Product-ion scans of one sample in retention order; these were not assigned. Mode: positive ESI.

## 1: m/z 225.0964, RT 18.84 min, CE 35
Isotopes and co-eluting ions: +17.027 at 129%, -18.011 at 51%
mass/charge, Abund
105.0398, 113
122.9543, 38
146.9406, 152
164.9587, 63
168.9454, 52
178.9888, 74
181.1789, 60
183.9861, 159
188.9825, 95
197.0617, 84
207.0462, 999
208.0764, 122
208.9431, 528
211.0220, 56

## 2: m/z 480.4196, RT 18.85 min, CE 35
mass/charge, Abund
135.9963, 26
146.9704, 31
165.0286, 107
182.0758, 999
183.0495, 21
187.1737, 22
211.8791, 21
318.0834, 75
335.2160, 56
345.3497, 84
350.9077, 123
362.4082, 23
436.1167, 38
462.0375, 106

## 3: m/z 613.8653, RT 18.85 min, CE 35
mass/charge, Abund
271.0168, 430
289.3274, 330
355.0729, 999
374.1691, 430
388.0709, 430
423.0529, 594
433.1804, 685
439.1013, 496
480.4821, 477
484.2924, 363
511.9560, 855
595.8433, 331

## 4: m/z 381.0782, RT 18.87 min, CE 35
mass/charge, Abund
130.0315, 216
201.0094, 754
218.9811, 574
233.9954, 102
275.2187, 95
290.9554, 136
298.1823, 90
319.0317, 396
321.0648, 112
325.3329, 97
332.9665, 97
344.8982, 229
351.0698, 202
362.8717, 999

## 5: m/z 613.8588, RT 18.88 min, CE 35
mass/charge, Abund
216.1067, 999
271.7867, 625
355.0255, 611
356.2697, 507
409.9107, 217
423.0231, 434
438.2678, 257
525.8596, 277
595.9025, 257
597.5084, 513

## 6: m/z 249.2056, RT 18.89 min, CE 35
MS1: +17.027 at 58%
mass/charge, Abund
100.9491, 49
114.9367, 285
116.9203, 149
157.0577, 20
173.0230, 999
174.8316, 82
186.8901, 28
189.0409, 28
191.0452, 26
203.0271, 38
204.0741, 20
212.8856, 24
230.9309, 288
232.0961, 31

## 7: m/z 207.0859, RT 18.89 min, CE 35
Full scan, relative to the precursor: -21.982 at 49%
mass/charge, Abund
68.9017, 43
88.9808, 224
110.9136, 47
127.0421, 128
128.9603, 222
132.9760, 492
145.0999, 314
146.8877, 185
151.0098, 999
160.8698, 120
175.0185, 66
176.1899, 48
179.0108, 133
189.0124, 838

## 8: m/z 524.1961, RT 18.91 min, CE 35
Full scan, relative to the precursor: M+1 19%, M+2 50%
mass/charge, Abund
164.9313, 52
182.0052, 999
183.0282, 203
184.1543, 120
289.1080, 32
303.9548, 44
307.2314, 32
337.3292, 31
349.8315, 124
397.0107, 580
428.2790, 66
432.9311, 30
502.4810, 59
508.0727, 72

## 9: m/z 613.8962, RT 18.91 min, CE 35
mass/charge, Abund
332.0569, 78
357.3172, 122
411.2116, 43
414.0415, 81
416.2107, 34
437.9860, 193
480.0059, 188
484.0854, 999
595.1100, 53

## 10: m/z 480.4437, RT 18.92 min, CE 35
mass/charge, Abund
146.9827, 55
164.9684, 193
181.9948, 999
183.0024, 28
304.9469, 27
307.0563, 32
318.0202, 61
349.3387, 49
351.0515, 210
361.0632, 27
378.0866, 38
389.9016, 26
434.0113, 23
462.2422, 37

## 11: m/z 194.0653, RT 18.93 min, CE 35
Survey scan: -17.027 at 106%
mass/charge, Abund
135.0403, 49
136.9418, 34
146.9453, 70
148.0393, 171
150.0596, 51
152.8401, 36
157.9903, 32
161.0363, 34
163.0611, 76
164.9694, 101
166.0102, 71
175.8281, 312
177.0153, 999
179.0292, 131

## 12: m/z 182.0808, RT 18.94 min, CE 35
mass/charge, Abund
136.0002, 253
164.9348, 999

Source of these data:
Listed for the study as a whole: Petroselinum crispum, blank sample
Mass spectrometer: LTQ-FT (Thermo Fisher Scientific)
This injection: tissue: shoot; organism: Petroselinum crispum; cultivar: Paramount
Project: LC-MS analysis of parsley
Accession: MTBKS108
